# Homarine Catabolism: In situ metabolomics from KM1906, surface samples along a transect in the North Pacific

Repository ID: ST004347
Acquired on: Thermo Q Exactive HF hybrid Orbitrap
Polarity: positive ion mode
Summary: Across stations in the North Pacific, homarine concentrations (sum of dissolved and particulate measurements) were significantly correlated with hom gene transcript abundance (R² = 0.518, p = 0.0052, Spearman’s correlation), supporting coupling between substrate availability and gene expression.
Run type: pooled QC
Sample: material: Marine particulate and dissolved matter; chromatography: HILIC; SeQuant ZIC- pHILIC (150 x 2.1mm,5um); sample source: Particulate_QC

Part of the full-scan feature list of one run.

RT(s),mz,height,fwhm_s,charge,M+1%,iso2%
716,164.136,2.9e4,35,-,-,-
716,554.051,2.9e4,9,-,-,-
716,310.044,2.4e4,7,-,-,-
717,294.148,1.3e5,15,-,-,-
717,139.018,9.3e4,25,-,-,-
717,364.037,6.5e4,16,-,-,-
717,659.114,6.0e4,9,-,-,-
717,357.026,3.1e4,7,-,-,-
717,79.042,2.3e4,10,-,-,-
717,60.058,1.5e5,120,-,-,-
717,165.132,2.5e4,25,-,-,-
718,203.103,3.9e4,14,-,-,-
718,157.134,3.6e4,78,-,-,-
718,89.060,3.2e4,35,-,-,-
718,93.045,3.0e4,18,-,-,-
718,170.118,2.5e4,23,-,-,-
718,105.111,2.5e4,22,-,-,-
718,138.066,2.3e4,19,-,-,-
719,86.097,2.1e5,5,-,-,-
719,113.071,1.8e5,14,-,-,-
719,193.002,1.2e5,70,-,-,-
719,681.096,7.3e4,8,-,-,-
719,115.087,6.0e4,24,-,-,-
719,420.992,5.2e4,13,-,-,-
719,333.177,5.0e4,15,-,-,-
719,114.055,4.9e4,15,-,-,-
719,359.095,4.6e4,11,-,-,-
719,234.134,3.7e4,10,-,-,-
719,343.047,3.5e4,13,-,-,-
719,440.070,3.4e4,10,-,-,-
719,202.108,2.9e4,15,-,-,-
719,524.119,2.9e4,10,-,-,-
719,110.060,2.7e4,10,-,-,-
719,306.130,2.6e4,8,-,-,-
719,228.036,2.4e4,7,-,-,-
719,153.077,2.4e4,30,-,-,-
720,116.071,1.6e5,13,-,-,-
720,220.082,8.7e4,20,-,-,-
720,322.155,8.1e4,18,-,-,-
720,445.026,3.6e4,16,-,-,-
721,249.108,1.2e5,19,-,-,-
721,340.028,8.7e4,20,-,-,-
721,112.076,3.0e4,71,-,-,-
721,140.082,2.5e4,7,-,-,-
722,452.107,3.7e4,5,-,-,-
722,119.065,3.1e4,7,-,-,-
722,274.104,2.9e4,10,-,-,-
723,98.061,1.6e5,11,-,-,-
723,271.104,5.7e4,11,-,-,-
723,275.171,4.5e4,24,-,-,-
723,180.982,4.4e4,50,-,-,-
723,518.052,3.3e4,10,-,-,-
724,233.124,5.3e4,16,-,-,-
724,160.023,3.9e4,98,-,-,-
724,107.061,3.8e4,27,-,-,-
724,85.077,3.1e4,38,-,-,-
724,129.102,3.0e4,81,-,-,-
724,206.040,2.5e4,6,-,-,-
725,112.062,1.6e5,12,-,-,-
725,70.066,1.3e5,42,-,-,-
725,259.148,1.1e5,116,-,-,-
725,106.087,8.5e4,169,-,-,-
725,97.040,7.4e4,10,-,-,-
725,191.139,6.1e4,12,-,-,-
725,145.061,6.0e4,24,-,-,-
725,120.056,5.8e4,17,-,-,-
725,216.095,5.7e4,128,-,-,-
725,85.051,5.7e4,8,-,-,-
725,96.056,5.7e4,17,-,-,-
725,69.045,4.8e4,45,-,-,-
725,84.081,4.8e4,25,-,-,-
725,240.132,3.7e4,19,-,-,-
725,171.138,3.2e4,142,-,-,-
726,97.084,9.3e4,18,-,-,-
726,234.097,8.5e4,11,-,-,-
726,181.011,5.8e4,6,-,-,-
726,209.013,4.5e4,58,-,-,-
726,84.056,3.8e4,20,-,-,-
726,137.057,3.5e4,6,-,-,-
726,159.022,3.1e4,16,-,-,-
726,399.891,2.9e4,27,-,-,-
726,195.122,2.6e4,7,-,-,-
727,245.113,1.6e5,15,-,-,-
727,333.188,1.2e5,16,-,-,-
727,156.027,5.3e4,12,-,-,-
727,192.087,4.0e4,12,-,-,-
727,186.077,3.5e4,24,-,-,-
727,155.082,3.2e4,37,-,-,-
727,274.932,2.9e4,24,-,-,-
727,314.147,2.8e4,114,-,-,-
727,401.140,2.7e4,14,-,-,-
727,125.108,2.6e4,14,-,-,-
727,297.035,2.6e4,9,-,-,-
727,227.255,2.4e4,34,-,-,-
728,206.055,1.8e5,21,-,-,-
728,280.133,1.0e5,12,-,-,-
728,212.022,5.5e4,15,-,-,-
728,355.010,2.3e4,6,-,-,-
728,74.024,1.2e5,14,-,-,-
728,199.991,9.2e4,14,-,-,-
728,284.033,6.7e4,21,-,-,-
728,374.215,6.6e4,17,-,-,-
728,186.953,6.2e4,32,-,-,-
728,313.996,3.2e4,108,-,-,-
728,333.028,3.0e4,4,-,-,-
728,161.092,2.9e4,5,-,-,-
728,257.949,2.8e4,9,-,-,-
728,144.138,2.7e4,23,-,-,-
728,384.025,2.7e4,14,-,-,-
728,203.139,2.6e4,20,-,-,-
728,157.061,2.5e4,8,-,-,-
728,199.054,2.3e4,20,-,-,-
729,453.122,2.0e5,11,1,20,-
729,116.035,1.2e5,14,-,-,-
729,346.209,6.5e4,14,-,-,-
729,275.053,5.6e4,11,-,-,-
729,356.881,2.7e4,22,-,-,-
729,176.092,2.6e4,76,-,-,-
729,190.071,2.5e4,21,-,-,-
730,264.090,1.0e5,11,-,-,-
730,448.166,8.4e4,11,-,-,-
730,261.121,5.9e4,103,-,-,-
730,134.081,4.2e4,12,-,-,-
730,204.087,3.1e4,40,-,-,-
730,140.082,2.9e4,67,-,-,-
730,70.041,2.9e4,17,-,-,-
730,552.871,2.7e4,19,-,-,-
730,272.143,2.6e4,23,-,-,-
730,227.212,2.3e4,13,-,-,-
731,233.150,1.4e5,13,-,-,-
731,64.017,7.1e4,110,-,-,-
731,141.983,4.8e4,97,-,-,-
731,188.128,3.2e4,31,-,-,-
731,569.282,2.9e4,14,-,-,-
731,408.024,2.6e4,12,-,-,-
731,254.087,2.5e4,9,-,-,-
731,198.037,2.4e4,14,-,-,-
731,108.045,2.3e4,29,-,-,-
732,305.182,1.1e5,18,-,-,-
732,308.064,9.9e4,14,-,-,-
732,335.064,4.6e4,16,-,-,-
732,219.134,3.0e4,13,-,-,-
732,164.055,2.9e4,17,-,-,-
732,144.102,2.9e4,37,-,-,-
732,250.093,2.7e4,12,-,-,-
733,330.046,7.6e4,15,-,-,-
734,249.091,4.5e4,12,-,-,-
734,165.991,3.0e4,99,-,-,-
734,147.080,2.4e4,80,-,-,-
735,205.118,8.8e4,21,-,-,-
735,200.968,4.9e4,67,-,-,-
735,164.971,4.6e4,52,-,-,-
736,522.203,1.4e5,32,-,-,-
736,278.903,8.4e4,23,-,-,-
736,208.935,8.4e4,28,-,-,-
736,214.984,6.0e4,72,-,-,-
736,249.164,5.0e4,22,-,-,-
736,347.193,4.3e4,26,-,-,-
736,250.051,4.2e4,42,-,-,-
736,363.199,4.1e4,17,-,-,-
736,210.930,4.0e4,37,-,-,-
736,158.986,3.7e4,36,-,-,-
736,204.134,3.4e4,13,-,-,-
736,187.108,3.3e4,24,-,-,-
736,222.950,3.1e4,55,-,-,-
736,258.095,2.7e4,10,-,-,-
736,404.177,2.5e4,14,-,-,-
736,140.986,2.3e4,19,-,-,-
737,139.988,1.2e5,111,-,-,-
737,207.018,9.6e4,67,-,-,-
737,294.962,6.4e4,14,-,-,-
737,188.948,2.7e4,65,-,-,-
737,227.183,2.4e4,32,-,-,-
738,195.003,1.9e5,16,-,-,-
738,176.139,3.4e4,35,-,-,-
738,238.967,2.8e4,11,-,-,-
738,175.119,2.4e4,25,-,-,-
739,230.916,6.1e4,25,-,-,-
739,178.071,5.9e4,16,-,-,-
739,169.002,3.1e4,62,-,-,-
739,350.958,3.0e4,6,-,-,-
739,333.079,2.5e4,22,-,-,-
739,72.045,2.5e4,14,-,-,-
739,306.130,2.4e4,8,-,-,-
740,205.082,1.6e5,13,-,-,-
740,140.011,6.7e4,21,-,-,-
740,156.593,4.8e4,24,-,-,-
740,298.101,3.7e4,10,-,-,-
740,478.865,3.7e4,29,-,-,-
740,523.207,3.6e4,25,-,-,-
741,275.135,1.4e5,11,-,-,-
741,231.098,1.2e5,15,-,-,-
741,216.985,1.0e5,15,-,-,-
741,272.980,8.8e4,14,-,-,-
741,176.962,2.9e4,14,-,-,-
741,259.092,2.5e4,7,-,-,-
741,202.038,2.3e4,19,-,-,-
742,105.045,3.5e4,60,-,-,-
743,189.005,1.3e5,11,-,-,-
743,375.199,7.5e4,14,-,-,-
743,187.071,4.2e4,9,-,-,-
744,167.023,1.7e5,10,-,-,-
744,162.998,3.0e4,11,-,-,-
744,184.980,2.9e4,10,-,-,-
745,60.067,2.4e4,92,-,-,-
745,318.060,8.5e4,12,-,-,-
745,178.986,8.5e4,74,-,-,-
745,340.042,6.2e4,10,-,-,-
745,277.170,5.9e4,12,-,-,-
745,320.157,5.2e4,11,-,-,-
745,335.193,3.6e4,17,-,-,-
747,139.015,1.1e5,28,-,-,-
747,180.087,8.1e4,16,-,-,-
747,182.058,7.4e4,10,-,-,-
747,194.997,4.9e4,69,-,-,-
747,388.181,3.5e4,13,-,-,-
747,390.210,3.0e4,13,-,-,-
747,200.068,2.4e4,6,-,-,-
747,282.035,3.8e4,10,-,-,-
747,521.180,3.3e4,8,-,-,-
747,630.071,3.1e4,15,-,-,-
747,521.148,2.8e4,11,-,-,-
747,87.056,2.7e4,39,-,-,-
747,148.072,2.3e4,9,-,-,-
748,260.053,8.9e4,10,-,-,-
748,437.102,4.0e4,15,-,-,-
748,97.077,3.5e4,104,-,-,-
748,222.050,2.9e4,10,-,-,-
748,423.064,2.6e4,20,-,-,-
749,325.043,1.3e5,14,-,-,-
749,262.103,1.1e5,17,-,-,-
749,608.089,8.1e4,9,-,-,-
749,563.091,6.4e4,9,-,-,-
749,212.043,4.0e4,9,-,-,-
749,719.262,3.6e4,8,-,-,-
749,212.053,3.5e4,28,-,-,-
749,789.260,3.5e4,8,-,-,-
749,588.234,3.4e4,10,-,-,-
750,393.120,1.3e5,11,-,-,-
750,337.153,8.5e4,11,-,-,-
750,374.195,5.7e4,10,-,-,-
750,279.012,5.7e4,28,-,-,-
750,284.197,5.3e4,93,-,-,-
750,332.193,4.9e4,18,-,-,-
750,400.222,4.7e4,7,-,-,-
750,375.139,4.4e4,9,-,-,-
750,362.203,4.0e4,17,-,-,-
750,115.964,3.8e4,92,-,-,-
750,361.172,3.8e4,12,-,-,-
750,284.085,2.9e4,29,-,-,-
750,257.074,2.9e4,16,-,-,-
750,178.123,2.7e4,74,-,-,-
750,370.184,2.5e4,11,-,-,-
750,612.110,2.5e4,11,-,-,-
750,392.116,2.4e4,10,-,-,-
751,435.105,1.3e5,14,-,-,-
751,684.256,1.2e5,30,-,-,-
751,399.128,8.1e4,14,-,-,-
751,731.302,6.6e4,9,-,-,-
751,156.991,6.4e4,106,-,-,-
751,418.205,5.0e4,9,-,-,-
751,190.993,4.4e4,12,-,-,-
751,571.151,4.0e4,9,-,-,-
751,347.025,3.9e4,17,-,-,-
751,89.042,3.4e4,12,-,-,-
751,565.087,3.1e4,6,-,-,-
751,284.295,2.4e4,28,-,-,-
751,101.060,2.4e4,48,-,-,-
752,235.093,1.6e5,13,-,-,-
752,479.125,3.0e4,8,-,-,-
752,151.097,2.7e4,99,-,-,-
753,292.114,6.8e4,11,-,-,-
753,549.169,3.7e4,8,-,-,-
753,123.117,2.3e4,81,-,-,-
754,259.129,3.6e4,13,-,-,-
754,685.259,3.3e4,30,-,-,-
754,483.110,2.6e4,8,-,-,-
754,216.979,2.6e4,67,-,-,-
755,689.211,1.1e5,28,1,37,-
755,127.025,9.1e4,13,-,-,-
755,195.013,4.8e4,12,-,-,-
755,461.128,4.4e4,14,-,-,-
755,90.092,3.8e4,122,-,-,-
755,217.082,2.8e4,9,-,-,-
755,181.122,2.8e4,44,-,-,-
755,389.214,2.4e4,16,-,-,-
756,216.995,1.1e5,12,-,-,-
756,170.012,9.9e4,12,-,-,-
756,299.121,7.8e4,11,-,-,-
756,431.236,7.7e4,19,-,-,-
756,455.116,7.0e4,12,-,-,-
756,172.024,3.9e4,9,-,-,-
756,211.097,2.5e4,45,-,-,-
757,417.160,1.1e5,11,1,25,-
757,255.107,7.4e4,12,-,-,-
757,423.169,4.8e4,11,-,-,-
757,305.134,4.8e4,9,-,-,-
757,360.199,4.5e4,20,-,-,-
757,401.061,4.1e4,10,-,-,-
757,213.976,3.7e4,9,-,-,-
757,258.145,3.6e4,15,-,-,-
757,543.116,3.6e4,10,-,-,-
757,621.094,2.7e4,13,-,-,-
758,238.976,3.8e4,10,-,-,-
758,124.006,3.0e4,12,-,-,-
759,175.083,9.3e4,13,-,-,-
759,97.029,3.2e4,31,-,-,-
760,109.102,4.0e4,121,-,-,-
760,216.122,3.4e4,17,-,-,-
760,172.153,3.2e4,38,-,-,-
761,462.218,1.0e5,12,-,-,-
761,221.077,3.6e4,10,-,-,-
761,851.264,2.8e4,28,-,-,-
761,497.101,2.8e4,9,-,-,-
761,270.070,2.4e4,8,-,-,-
762,846.308,4.4e4,28,-,-,-
762,141.051,2.3e4,10,-,-,-
763,440.118,4.2e4,13,-,-,-
764,290.146,1.3e5,11,-,-,-
764,111.069,1.2e5,6,-,-,-
764,245.057,1.0e5,11,-,-,-
764,445.072,5.7e4,13,-,-,-
764,261.037,3.4e4,18,-,-,-
764,209.154,2.8e4,29,-,-,-
764,423.090,2.4e4,8,-,-,-
764,88.022,2.3e4,8,-,-,-
765,152.057,6.1e4,38,-,-,-
765,297.153,4.6e4,14,-,-,-
765,122.027,2.5e4,41,-,-,-
765,202.964,2.4e4,36,-,-,-
766,82.946,4.3e4,68,-,-,-
766,467.054,3.1e4,10,-,-,-
766,391.194,2.5e4,10,-,-,-
766,240.918,2.3e4,59,-,-,-
767,312.041,1.3e5,38,-,-,-
767,284.172,4.5e4,17,-,-,-
767,140.037,3.6e4,42,-,-,-
767,227.064,3.6e4,13,-,-,-
767,319.172,3.4e4,13,-,-,-
768,348.070,1.2e5,21,-,-,-
768,403.230,4.2e4,19,-,-,-
769,357.099,3.3e4,40,-,-,-
769,195.122,2.9e4,68,-,-,-
769,280.151,2.7e4,15,-,-,-
770,308.116,1.7e5,13,1,13,-
770,325.160,3.9e4,14,-,-,-
770,67.042,2.8e4,103,-,-,-
772,312.178,7.1e4,17,-,-,-
772,370.052,4.0e4,18,-,-,-
772,142.026,3.0e4,38,-,-,-
773,80.948,1.2e5,70,-,-,-
773,357.056,8.9e4,10,-,-,-
773,347.168,4.1e4,13,-,-,-
773,315.301,2.4e4,71,-,-,-
774,379.038,4.9e4,10,-,-,-
774,92.071,2.5e4,32,-,-,-
775,324.059,6.5e4,16,-,-,-
776,219.134,4.4e4,12,-,-,-
776,232.912,2.7e4,24,-,-,-
777,86.061,2.0e5,29,-,-,-
777,199.169,3.7e4,26,-,-,-
777,346.041,3.1e4,17,-,-,-
777,164.136,2.4e4,50,-,-,-
777,268.104,2.4e4,18,-,-,-
777,144.102,2.3e4,47,-,-,-
778,100.076,1.9e5,50,-,-,-
778,72.081,1.7e5,65,-,-,-
778,187.144,1.1e5,21,-,-,-
778,112.062,1.0e5,17,-,-,-
778,85.051,2.9e4,13,-,-,-
779,178.993,9.0e4,13,-,-,-
779,283.138,5.3e4,15,-,-,-
779,432.220,4.9e4,14,-,-,-
779,362.204,2.9e4,18,-,-,-
779,120.056,2.9e4,18,-,-,-
779,187.108,2.5e4,5,-,-,-
780,244.129,7.4e4,14,-,-,-
780,200.975,3.8e4,10,-,-,-
780,361.183,2.5e4,39,-,-,-
780,169.122,2.5e4,110,-,-,-
780,84.056,2.4e4,33,-,-,-
780,305.146,2.4e4,12,-,-,-
781,140.986,2.7e4,29,-,-,-
782,99.056,7.0e4,187,-,-,-
782,168.946,2.7e4,63,-,-,-
783,278.903,1.0e5,71,-,-,-
783,191.066,2.4e4,16,-,-,-
783,112.087,3.7e4,61,-,-,-
783,272.143,2.3e4,54,-,-,-
784,77.039,4.3e4,61,-,-,-
784,356.881,4.1e4,67,-,-,-
785,104.107,2.0e5,58,-,-,-
785,321.177,2.7e4,17,-,-,-
785,138.066,2.3e4,76,-,-,-
786,349.183,3.7e4,16,-,-,-
786,192.024,2.4e4,40,-,-,-
786,141.051,2.3e4,38,-,-,-
787,100.076,1.8e5,16,1,7,-
788,263.154,3.9e4,13,-,-,-
789,89.035,8.3e4,7,-,-,-
